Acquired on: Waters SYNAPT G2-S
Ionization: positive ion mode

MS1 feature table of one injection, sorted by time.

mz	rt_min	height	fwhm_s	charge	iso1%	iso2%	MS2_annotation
792.5848	9.92	5.4e3	17	-	-	-
700.4473	9.92	4.0e3	24	-	-	-
723.4798	9.92	3.2e3	17	-	-	-
706.5354	9.92	2.4e3	13	-	-	-
763.4624	9.92	2.2e3	13	-	-	-
782.4943	9.92	1.4e3	64	-	-	-
784.5803	9.98	2.1e5	24	1	41	-
678.4685	9.98	7.4e3	29	-	-	-
282.2211	9.98	3.0e3	12	-	-	-
830.5151	9.98	2.7e3	21	-	-	-
758.5658	10.06	1.1e6	34	1	44	10	C42H81NO8P+
766.5315	10.06	5.5e3	54	-	-	-
760.0635	10.06	1.2e3	20	-	-	-
781.0492	10.12	9.4e3	37	1	19	-
794.0576	10.12	2.4e3	29	-	-	-
770.0551	10.12	1.8e3	29	-	-	-
369.2960	10.18	7.4e3	24	-	-	-
762.5024	10.26	1.5e3	97	-	-	-
821.5252	10.26	1.2e3	17	-	-	-
780.5479	10.32	1.6e6	17	1	43	11	C42H80NNaO8P+
796.5216	10.32	3.2e5	17	1	42	16	C42H80KNO8P+
721.4738	10.32	3.5e4	17	1	35	3
828.5364	10.32	1.1e4	29	1	44	-
737.4482	10.32	8.2e3	25	1	52	-
844.5263	10.32	6.3e3	17	1	17	56
810.5963	10.32	6.1e3	45	-	-	-
832.5752	10.32	4.1e3	17	-	-	-
845.5245	10.32	4.1e3	22	-	-	-
597.4815	10.32	3.3e3	17	-	-	-
725.5511	10.32	2.6e3	17	-	-	-
575.4997	10.32	2.4e3	24	-	-	-
703.5709	10.32	2.3e3	32	1	40	17
820.5065	10.32	1.8e3	32	-	-	-
844.5016	10.32	1.6e3	20	-	-	-
788.5342	10.40	3.1e3	29	-	-	-
810.5225	10.40	1.9e3	24	1	50	-
284.2940	10.45	9.1e3	17	-	-	-
848.5377	10.45	6.8e3	79	1	42	-
846.5471	10.45	3.8e3	25	1	65	-
738.4625	10.45	2.1e3	29	-	-	-
836.5388	10.45	2.0e3	29	-	-	-
604.5996	10.53	4.2e3	28	1	44	-
749.5425	10.53	4.1e3	25	1	41	9
298.3096	10.53	3.1e3	37	-	-	-
644.5919	10.53	2.7e3	32	1	65	-
772.6178	10.53	2.5e3	24	1	57	-
552.3946	10.59	4.0e3	20	-	-	-
796.5815	10.65	3.6e3	32	1	52	12
413.2646	10.73	4.2e3	20	-	-	-
818.5630	10.73	1.7e3	33	1	66	28
808.5645	10.73	1.7e3	40	-	-	-
834.5262	10.73	1.2e3	48	-	-	-
641.5085	10.79	2.9e3	17	-	-	-
657.4824	10.79	2.7e3	17	-	-	-
848.5276	10.79	1.9e3	12	-	-	-
834.5972	10.87	3.4e4	35	1	49	14	PC 40:6, C48H84NO8P [M+H]+
615.4934	10.87	3.6e3	17	-	-	-
794.6009	10.87	1.3e3	25	1	51	-
838.5553	10.93	7.3e3	25	1	55	15	C46H81NO10P+
679.4627	10.93	1.8e3	20	-	-	-
842.5268	10.93	1.6e3	20	-	-	-
824.5247	10.93	1.6e3	28	1	37	-
317.1201	10.93	1.2e3	121	-	-	-
816.5825	10.93	1.2e3	33	-	-	-
820.5449	11.01	2.4e3	28	1	40	-
773.5459	11.01	1.7e3	23	-	-	-
173.0785	11.01	1.6e3	133	-	-	-
790.5549	11.06	1.6e4	16	1	46	16	C42H80NO10P [M+H]+
812.5368	11.06	1.2e4	16	1	39	-	C42H80NNaO10P+
828.5124	11.06	6.1e3	16	1	38	19
814.5505	11.06	4.5e3	20	-	-	-
836.5370	11.06	3.0e3	20	1	32	-
840.5735	11.06	1.4e3	23	1	48	-
802.5310	11.06	1.3e3	33	1	74	-
179.0639	11.06	1.2e3	93	-	-	-
818.5303	11.12	1.5e3	28	-	-	-
312.3248	11.20	1.3e4	25	-	-	-
441.2956	11.20	2.1e3	17	1	32	-
772.5357	11.20	1.8e3	28	-	-	-
828.5495	11.26	2.4e3	33	-	-	-
829.5521	11.26	2.2e3	21	-	-	-
638.2114	11.26	1.3e3	17	1	47	-
779.5364	11.48	2.0e3	48	-	-	-
215.1254	11.48	1.4e3	133	-	-	-
822.5612	11.48	1.4e3	45	-	-	-
217.1046	11.54	2.4e3	141	-	-	-
800.5161	11.54	2.0e3	33	1	46	-
279.0928	11.54	1.9e3	146	-	-	-
717.5038	11.54	1.3e3	20	-	-	-
338.3402	11.59	1.6e3	20	-	-	-
629.4528	11.67	2.1e3	16	-	-	-
613.4763	11.67	1.7e3	13	-	-	-
701.4073	11.73	6.9e3	16	-	-	-
778.5353	11.73	3.2e3	48	-	-	-	PC 36:6, C44H76NO8P [M+H]+
829.5227	11.73	1.9e3	12	1	40	-
708.5080	11.81	9.1e4	16	1	47	11
663.4505	11.81	3.3e4	16	1	41	-
685.4317	11.81	2.3e4	16	1	7	-
804.5504	11.81	2.2e4	23	1	52	-	PC 38:7, C46H78NO8P [M+H]+
826.5328	11.81	1.1e4	28	1	51	-
686.4343	11.81	9.3e3	12	-	-	-
607.3879	11.81	8.2e3	12	-	-	-
842.5068	11.81	6.0e3	33	1	42	19
639.4922	11.81	5.8e3	13	-	-	-
551.3262	11.81	5.2e3	16	-	-	-
736.5393	11.81	4.3e3	16	-	-	-
656.4698	11.81	2.7e3	16	-	-	-
830.5658	11.87	2.4e4	25	1	51	-
705.4827	11.87	2.8e3	16	-	-	-
689.5094	11.87	2.2e3	16	1	39	-
849.5502	11.95	2.8e3	15	-	-	-
754.5351	11.95	2.6e3	45	1	37	-
836.6156	11.95	2.2e3	45	1	54	-
772.5806	11.95	2.0e3	40	1	48	-
663.4930	12.00	2.7e3	15	-	-	-
680.4703	12.00	1.8e3	15	-	-	-
125.1074	12.00	1.2e3	145	-	-	-
810.5972	12.06	2.3e4	48	1	53	14	PC 38:4, C46H84NO8P [M+H]+
848.5529	12.06	6.5e3	48	1	44	-
123.0918	12.06	1.3e3	173	-	-	-
125.0823	12.34	1.6e3	158	-	-	-
792.5520	12.42	2.5e3	32	-	-	-
814.5308	12.42	1.4e3	25	1	55	-
743.5187	12.53	1.8e3	16	-	-	-
780.5497	12.61	4.2e4	23	1	50	-	PC 36:5, C44H78NO8P [M+H]+
802.5322	12.61	1.9e4	23	1	53	-	C44H78NNaO8P+
818.5056	12.61	1.2e4	20	1	50	-	C44H78KNO8P+
792.5419	12.67	1.4e3	48	-	-	-
730.5334	12.75	3.2e3	28	1	44	-
821.5221	12.75	1.8e3	36	-	-	-
770.4850	12.94	1.2e3	28	-	-	-
831.5525	13.08	1.9e3	37	-	-	-
124.0869	13.22	8.5e3	29	-	-	-
102.1276	13.22	5.6e3	17	-	-	-
128.1433	13.22	5.1e3	20	-	-	-
103.9556	13.28	1.8e4	17	-	-	-
144.9822	13.28	9.0e3	17	-	-	-
105.9539	13.28	7.9e3	17	-	-	-
146.9803	13.28	4.4e3	17	-	-	-
229.1405	13.28	3.0e3	34	-	-	-
173.0783	13.28	1.2e3	41	-	-	-
670.6076	13.36	2.4e4	12	1	44	-
686.5817	13.36	1.5e4	12	-	-	-
630.6151	13.36	1.0e4	17	1	47	-
359.2395	13.36	4.9e3	17	-	-	-
648.6274	13.36	2.9e3	17	-	-	-
230.1401	13.36	2.0e3	12	-	-	-
828.5487	13.42	7.9e5	12	1	47	-	C46H80NO8P [M+Na]+
806.5659	13.42	7.1e5	17	1	45	-	PC 38:6, C46H80NO8P [M+H]+
782.5650	13.42	6.2e5	17	1	43	10	C42H82NNaO8P+
808.5791	13.42	5.9e5	17	1	42	15
830.5610	13.42	3.4e5	12	1	37	-
804.5484	13.42	2.9e5	17	1	46	-
760.5820	13.42	2.8e5	17	1	42	10	PC 34:1, C42H82NO8P [M+H]+
786.5977	13.42	2.2e5	17	1	44	13	PC 36:2, C44H84NO8P [M+H]+
756.5503	13.42	1.5e5	17	1	42	19	PC 34:3, C42H78NO8P [M+H]+
778.5326	13.42	1.4e5	12	1	45	-
832.5788	13.42	1.2e5	17	1	39	27
780.5480	13.42	6.8e4	17	1	39	-
799.5409	13.42	5.2e4	12	-	-	-
764.5187	13.42	5.1e4	16	1	44	-	PE 38:6, C43H74NO8P [M+H]+
813.6815	13.42	5.0e4	12	1	51	24
825.5572	13.42	4.6e4	17	-	-	-
835.6627	13.42	4.5e4	17	-	-	-
786.5011	13.42	4.5e4	21	1	50	-
802.5326	13.42	4.4e4	12	-	-	-
790.5333	13.42	3.9e4	17	1	51	-
792.5492	13.42	3.3e4	12	1	58	-
766.5326	13.42	3.2e4	12	1	40	-
769.4754	13.42	2.9e4	12	-	-	-
768.5491	13.42	2.5e4	16	1	43	-
788.5151	13.42	2.3e4	17	1	8	-
734.5671	13.42	2.0e4	17	1	46	-
812.5165	13.42	1.9e4	17	-	-	-
762.5019	13.42	1.9e4	17	1	48	-
814.5299	13.42	1.7e4	17	1	50	-
738.5032	13.42	1.7e4	12	1	13	-
796.5129	13.42	1.6e4	21	-	-	-
770.5628	13.42	1.5e4	12	1	43	30
184.0732	13.42	1.3e4	12	-	-	-
818.5628	13.42	1.2e4	21	-	-	-
744.5506	13.42	1.1e4	34	1	38	-
789.5194	13.42	9.2e3	29	-	-	-
623.5002	13.42	9.0e3	26	1	50	-
730.5351	13.42	6.9e3	17	1	45	-
796.5791	13.42	6.1e3	17	1	32	-
625.5143	13.42	4.3e3	16	-	-	-
746.5638	13.42	3.8e3	21	-	-	-
739.4576	13.42	2.3e3	21	-	-	-
833.5203	13.42	1.6e3	26	-	-	-
787.6654	13.48	3.1e4	12	1	50	14
740.5180	13.48	1.5e4	16	1	46	-
716.5188	13.48	1.1e4	16	1	45	19
742.5325	13.48	8.7e3	21	1	41	-
744.5463	13.48	4.3e3	21	-	-	-
627.5312	13.48	3.6e3	16	-	-	-
575.5003	13.48	3.4e3	16	-	-	-
703.5707	13.48	3.2e3	12	-	-	-
599.5009	13.48	3.2e3	16	-	-	-
735.4286	13.48	2.7e3	16	-	-	-
